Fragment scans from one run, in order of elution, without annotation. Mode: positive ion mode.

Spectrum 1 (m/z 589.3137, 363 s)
# mass	INTENSITY
83.010	4
105.065	4
133.083	4
177.113	4
227.137	4
233.069	4
307.264	27
308.268	6
309.281	4
317.204	4
352.293	4
585.399	6
586.319	6
586.401	91
587.328	4
587.395	25
589.314	100

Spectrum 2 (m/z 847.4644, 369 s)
# mass	INTENSITY
165.089	2
165.127	3
177.118	2
195.103	2
203.107	3
227.134	3
245.136	2
405.141	4
429.180	4
501.380	2
509.252	2
537.347	2
591.227	6
659.359	5
685.417	5
829.494	2
832.524	2
843.485	4
843.544	3
844.454	5
844.508	4
844.950	3
845.009	4
845.217	2
845.480	9
845.520	7
845.818	2
847.470	100

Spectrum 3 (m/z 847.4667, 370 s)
# mass	INTENSITY
136.034	2
184.073	7
199.131	3
219.135	2
227.126	3
245.136	3
307.267	2
315.078	2
318.179	2
347.089	3
429.171	6
497.308	2
498.304	2
522.311	2
591.228	10
659.364	3
685.417	7
814.448	2
825.433	3
843.457	4
843.526	3
844.481	4
844.526	5
844.942	4
845.007	6
845.438	5
845.500	7
847.468	100

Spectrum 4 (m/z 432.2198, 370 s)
# mass	INTENSITY
85.099	9
89.059	6
95.092	6
123.115	6
135.004	6
156.035	8
156.095	6
163.069	7
183.069	6
183.949	6
188.992	6
189.120	7
234.075	7
245.066	18
247.075	7
256.204	7
263.074	9
304.100	16
313.103	7
331.184	6
347.172	10
351.691	7
377.326	6
386.204	6
393.340	6
429.330	16
430.318	15
432.219	100

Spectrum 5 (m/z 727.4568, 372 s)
# mass	INTENSITY
121.105	3
147.116	3
155.105	4
184.073	3
189.116	2
215.129	6
261.125	3
291.190	3
303.146	3
307.277	3
323.252	2
369.205	2
391.202	4
429.271	2
463.255	3
534.316	2
630.835	3
641.345	8
662.412	3
711.452	2
724.424	4
724.449	5
724.505	3
724.919	4
725.332	2
725.450	9
725.941	5
727.461	100

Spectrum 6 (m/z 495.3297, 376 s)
# mass	INTENSITY
91.076	2
95.086	3
104.108	7
143.114	3
151.148	2
163.149	2
166.060	5
177.103	2
184.071	20
205.152	2
222.108	3
251.195	2
259.243	2
286.151	2
303.239	2
307.262	4
325.278	2
395.723	3
422.813	2
459.354	2
477.374	3
491.015	2
492.297	5
492.346	6
492.798	6
493.320	4
493.344	7
495.328	100

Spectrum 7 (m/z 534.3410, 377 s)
# mass	INTENSITY
85.101	4
89.059	8
97.100	3
99.114	3
125.003	2
133.088	13
155.102	5
166.086	2
177.114	9
199.133	5
205.070	2
210.114	3
217.143	2
233.136	3
276.153	3
307.156	3
311.295	4
323.263	3
324.260	3
331.187	3
412.298	2
523.352	5
523.846	3
531.368	21
531.846	6
532.325	7
532.365	9
534.340	100

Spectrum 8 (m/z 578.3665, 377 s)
# mass	INTENSITY
102.066	4
133.086	4
133.103	3
144.077	4
155.100	4
177.110	5
188.106	5
287.173	3
301.274	2
307.253	4
316.235	3
323.257	5
349.786	2
423.273	3
545.358	3
559.377	4
561.386	4
563.381	4
567.370	6
567.868	6
573.364	3
575.292	3
575.348	17
575.413	32
575.876	11
576.290	3
576.412	14
578.362	100

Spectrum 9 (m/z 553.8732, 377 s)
# mass	INTENSITY
89.060	10
117.092	4
133.087	10
177.108	8
231.077	5
545.356	9
545.846	5
551.355	100
552.358	25

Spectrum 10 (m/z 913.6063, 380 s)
# mass	INTENSITY
113.132	1
133.079	1
170.200	1
183.066	1
199.135	1
225.148	1
241.082	1
285.032	1
331.173	1
333.172	1
367.261	1
411.343	1
539.361	1
633.864	1
759.470	1
790.805	1
849.605	1
909.445	1
909.543	2
909.665	3
910.518	1
910.648	1
910.762	1
910.844	1
911.489	1
911.552	2
911.622	1
913.607	100

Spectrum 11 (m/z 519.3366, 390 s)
# mass	INTENSITY
517.371	100
519.332	22

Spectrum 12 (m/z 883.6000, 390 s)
# mass	INTENSITY
89.060	2
97.106	1
133.085	3
147.113	2
149.130	1
171.120	2
179.108	2
241.096	1
279.236	2
289.177	2
293.210	3
344.317	1
409.004	1
457.340	1
618.878	1
697.511	1
876.502	1
879.486	2
879.531	2
879.605	2
879.636	2
880.536	2
880.570	2
880.647	4
881.499	2
881.569	3
882.000	2
883.597	100

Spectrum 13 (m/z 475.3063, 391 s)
# mass	INTENSITY
473.345	100
475.307	24

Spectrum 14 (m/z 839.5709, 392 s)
# mass	INTENSITY
163.111	1
177.102	1
184.074	2
187.105	1
199.134	2
239.166	1
294.211	1
301.169	1
325.273	1
345.206	1
352.190	1
429.241	1
605.346	1
651.524	1
653.373	1
694.005	1
737.962	1
765.526	1
835.506	3
835.617	3
836.029	1
836.492	2
836.616	2
837.001	2
837.495	3
837.600	1
838.015	2
839.569	100

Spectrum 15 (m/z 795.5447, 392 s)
# mass	INTENSITY
89.061	1
125.098	1
127.077	1
177.115	1
184.073	1
199.140	1
215.125	1
313.261	1
337.157	1
349.180	1
373.188	2
374.191	2
401.263	1
444.326	1
467.373	2
469.322	1
493.337	1
507.370	1
612.399	2
791.457	1
791.493	1
791.592	3
792.496	2
792.595	3
793.002	1
793.468	3
793.976	2
795.543	100

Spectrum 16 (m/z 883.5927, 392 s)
# mass	INTENSITY
89.060	2
133.065	1
133.084	1
179.107	1
181.104	1
199.133	1
271.156	1
292.010	1
302.293	1
317.167	1
321.203	1
321.248	1
337.241	1
504.832	1
522.786	1
623.503	1
679.436	1
702.370	1
734.435	1
843.478	1
847.498	1
869.458	1
879.541	1
880.507	1
880.572	1
881.481	1
881.547	2
883.598	100

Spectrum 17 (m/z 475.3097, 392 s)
# mass	INTENSITY
89.058	8
133.086	6
177.114	5
325.268	5
473.344	100
475.304	58

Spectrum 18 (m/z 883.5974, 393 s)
# mass	INTENSITY
133.086	1
239.164	1
304.181	1
323.262	1
367.220	1
379.207	1
383.352	1
415.303	1
429.210	1
498.367	1
502.353	1
517.326	1
810.572	1
830.909	1
879.454	1
879.511	1
879.550	1
879.640	3
880.049	1
880.475	3
880.581	2
880.657	2
881.312	1
881.493	1
881.552	2
881.589	2
881.633	1
883.595	100

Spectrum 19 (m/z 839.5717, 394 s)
# mass	INTENSITY
89.060	1
133.084	1
135.116	1
177.123	1
183.135	1
184.075	1
209.151	1
215.089	1
243.159	1
257.137	1
289.111	1
355.183	1
358.236	1
507.333	1
512.802	1
526.267	1
651.531	1
821.435	1
831.476	1
835.480	1
835.624	3
835.742	1
836.474	1
836.619	1
837.465	1
837.531	2
838.018	1
839.570	100

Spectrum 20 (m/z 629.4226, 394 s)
# mass	INTENSITY
89.056	3
99.121	2
105.069	4
110.091	2
133.087	5
171.064	2
177.111	2
187.112	2
189.043	2
203.109	3
215.174	2
223.140	3
279.208	3
307.272	4
317.172	3
331.171	3
377.213	3
439.368	3
449.245	2
573.360	3
607.878	2
612.417	3
626.914	5
627.343	5
627.414	6
627.461	2
627.822	2
629.416	100

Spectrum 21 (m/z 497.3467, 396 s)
# mass	INTENSITY
80.044	1
80.058	2
85.100	4
89.059	8
97.101	1
99.118	2
102.067	4
105.068	2
113.134	2
117.096	1
133.085	8
161.063	1
177.111	7
185.084	1
221.141	1
227.231	2
258.107	2
355.246	3
395.224	2
421.242	2
453.213	1
465.808	1
486.327	2
494.311	6
494.814	3
494.860	2
495.338	6
497.341	100

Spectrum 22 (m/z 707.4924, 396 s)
# mass	INTENSITY
89.060	1
133.086	1
184.072	1
239.125	1
307.257	1
519.342	1
690.433	1
691.427	1
703.535	1
703.939	1
704.439	2
704.534	1
704.935	1
705.418	2
705.462	1
705.537	1
705.914	2
707.492	100

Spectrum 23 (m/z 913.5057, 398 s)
# mass	INTENSITY
133.086	2
171.056	3
199.093	3
215.088	2
287.149	4
347.164	2
375.197	4
391.195	2
463.251	3
479.237	5
545.338	2
909.558	5
910.490	2
910.555	4
911.624	47
913.508	100

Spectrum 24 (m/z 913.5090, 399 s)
# mass	INTENSITY
133.087	3
171.067	2
199.092	3
215.088	4
216.102	2
232.092	3
259.120	2
287.142	5
347.168	2
375.200	3
436.218	2
463.254	4
479.245	4
909.560	3
910.544	5
911.513	2
911.626	44
913.508	100

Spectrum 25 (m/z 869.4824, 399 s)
# mass	INTENSITY
171.061	3
243.121	3
331.168	3
391.191	3
419.218	6
865.525	5
865.618	4
866.551	3
867.599	68
869.483	100

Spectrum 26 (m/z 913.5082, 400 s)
# mass	INTENSITY
155.069	3
199.096	4
287.149	2
375.202	2
436.236	2
479.246	3
909.557	5
910.565	3
911.499	2
911.624	44
913.508	100

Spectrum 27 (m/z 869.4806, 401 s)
# mass	INTENSITY
331.172	5
347.168	4
419.225	4
866.534	4
867.600	83
869.479	100

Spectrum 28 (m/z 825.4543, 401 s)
# mass	INTENSITY
287.146	5
822.517	4
823.572	100
825.454	95

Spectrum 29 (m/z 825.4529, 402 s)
# mass	INTENSITY
215.088	5
821.505	6
823.571	100
825.453	92

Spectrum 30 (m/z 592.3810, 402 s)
# mass	INTENSITY
89.061	10
133.086	8
177.112	10
589.428	95
589.898	9
590.430	39
592.378	100

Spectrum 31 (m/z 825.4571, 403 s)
# mass	INTENSITY
823.573	100
825.454	62

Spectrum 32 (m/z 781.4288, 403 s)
# mass	INTENSITY
778.477	4
779.548	100
781.430	61

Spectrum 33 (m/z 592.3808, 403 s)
# mass	INTENSITY
89.061	8
133.086	5
177.112	5
589.429	92
589.893	5
590.429	40
592.380	100

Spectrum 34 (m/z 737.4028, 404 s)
# mass	INTENSITY
734.455	9
735.522	100
737.402	52

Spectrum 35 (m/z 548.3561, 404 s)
# mass	INTENSITY
85.101	3
89.060	8
133.086	10
177.109	6
545.402	69
545.854	4
546.404	26
548.353	100

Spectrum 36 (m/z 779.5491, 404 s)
# mass	INTENSITY
89.060	3
125.093	1
149.120	1
155.068	2
171.062	1
177.120	1
195.125	1
215.092	1
215.121	1
229.181	1
243.113	2
277.214	1
278.227	1
331.177	2
481.287	1
508.335	1
655.386	1
759.484	1
760.487	1
775.495	9
775.595	2
775.997	8
776.494	9
776.986	1
777.145	1
777.451	2
777.519	3
779.549	100

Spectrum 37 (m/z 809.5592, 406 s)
# mass	INTENSITY
85.098	1
133.085	1
145.019	1
183.100	1
183.208	1
207.150	1
227.130	1
257.153	1
321.241	1
375.210	1
423.234	1
485.267	1
603.334	1
630.350	1
747.686	1
759.556	1
804.946	1
805.485	3
805.592	2
806.015	1
806.177	1
806.512	1
806.557	1
806.631	1
807.417	1
807.531	2
807.600	1
809.561	100

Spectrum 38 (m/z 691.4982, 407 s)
# mass	INTENSITY
89.057	1
99.115	1
133.084	3
144.040	1
161.116	2
193.122	1
227.127	2
251.045	1
415.230	2
495.279	1
687.446	5
687.544	1
687.942	27
688.441	14
688.945	4
689.439	4
689.759	1
691.496	100

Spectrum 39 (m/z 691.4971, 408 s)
# mass	INTENSITY
85.099	1
89.059	2
107.082	1
127.062	1
133.087	2
177.111	1
178.113	1
215.091	1
227.135	1
268.713	1
270.311	1
305.152	1
371.226	1
389.219	1
505.402	1
510.390	1
537.368	1
677.438	1
686.677	1
687.440	5
687.936	17
688.444	10
688.877	1
688.948	4
689.349	1
689.434	3
689.913	1
691.498	100

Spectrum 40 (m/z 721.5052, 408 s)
# mass	INTENSITY
89.059	1
131.104	1
133.084	2
175.130	1
184.072	1
195.136	1
213.115	1
221.143	1
227.243	1
279.230	1
301.168	1
315.309	1
375.258	1
421.254	1
467.371	1
569.320	1
584.322	1
672.403	1
689.527	1
703.412	1
717.451	2
717.489	1
717.949	2
718.418	1
718.489	2
719.468	4
719.937	2
721.508	100

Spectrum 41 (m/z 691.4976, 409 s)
# mass	INTENSITY
83.052	1
89.060	2
127.036	1
147.119	1
162.054	1
179.154	1
184.073	1
189.109	1
223.157	1
283.265	2
339.286	1
356.190	1
399.206	1
415.229	1
418.342	1
505.351	1
563.296	1
633.462	1
665.424	1
666.421	1
687.437	2
687.943	14
688.441	11
688.555	1
688.953	4
689.396	2
689.451	2
691.497	100

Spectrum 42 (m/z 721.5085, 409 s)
# mass	INTENSITY
89.059	1
133.083	1
177.114	1
184.073	1
229.143	1
283.273	1
307.262	1
309.279	1
325.264	1
415.249	1
521.397	1
539.256	1
717.938	1
718.426	1
718.497	1
718.557	1
718.956	1
719.435	2
719.475	2
719.890	1
719.943	1
721.507	100

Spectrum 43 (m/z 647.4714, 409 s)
# mass	INTENSITY
89.059	5
97.102	1
133.084	2
177.116	3
184.069	1
184.118	1
219.190	1
223.132	1
283.259	2
433.797	1
534.321	1
603.067	1
615.436	1
639.409	1
643.410	4
643.917	23
644.420	15
644.918	6
645.426	5
647.470	100

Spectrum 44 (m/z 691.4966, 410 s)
# mass	INTENSITY
133.087	1
176.104	1
183.211	1
184.071	1
199.132	1
225.180	1
239.151	1
270.326	1
283.265	2
284.292	1
314.153	1
328.205	1
333.200	1
683.445	1
683.915	1
687.444	2
687.942	15
688.149	1
688.327	1
688.445	10
688.588	1
688.951	2
689.424	3
689.476	3
689.572	1
689.951	1
691.496	100

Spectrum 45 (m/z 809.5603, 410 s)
# mass	INTENSITY
805.519	1
805.612	3
806.498	1
806.607	2
807.428	1
807.486	1
807.546	1
809.560	100

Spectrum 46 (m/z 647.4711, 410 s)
# mass	INTENSITY
89.059	5
133.085	4
151.109	1
177.112	2
283.264	4
643.409	2
643.914	29
644.030	1
644.418	21
644.919	5
645.422	6
647.469	100

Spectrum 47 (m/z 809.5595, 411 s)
# mass	INTENSITY
133.087	1
805.507	1
805.607	2
806.521	1
806.606	2
807.458	1
807.510	1
809.559	100

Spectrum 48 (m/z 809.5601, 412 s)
# mass	INTENSITY
89.060	1
805.524	1
805.611	2
806.017	1
806.537	1
806.604	1
807.462	1
807.507	1
807.618	1
809.560	100

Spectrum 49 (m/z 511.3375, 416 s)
# mass	INTENSITY
80.055	3
85.103	2
87.045	2
89.059	16
95.087	2
113.133	2
121.098	2
131.091	2
133.085	9
137.099	2
155.100	3
177.112	8
178.115	2
195.116	2
207.053	2
217.138	2
221.139	5
271.264	2
309.277	2
315.295	2
316.281	2
347.198	2
493.410	3
508.324	7
508.828	4
509.317	8
509.823	2
511.335	100

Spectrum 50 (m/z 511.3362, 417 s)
# mass	INTENSITY
85.064	2
85.100	3
87.042	2
89.059	15
90.064	2
99.115	2
113.132	2
124.077	1
129.090	2
133.085	12
177.111	12
183.210	3
189.046	1
195.117	1
217.116	1
221.131	1
271.262	3
309.195	2
393.217	1
417.257	1
427.365	1
493.413	3
500.853	1
508.323	3
508.830	5
509.315	7
509.820	3
511.336	100

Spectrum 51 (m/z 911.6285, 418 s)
# mass	INTENSITY
107.085	1
131.094	1
133.094	1
325.205	1
343.218	1
559.338	1
764.256	1
853.576	1
892.607	1
907.600	5
907.673	2
907.836	1
908.610	4
908.675	1
908.999	1
909.510	1
909.583	1
911.627	100
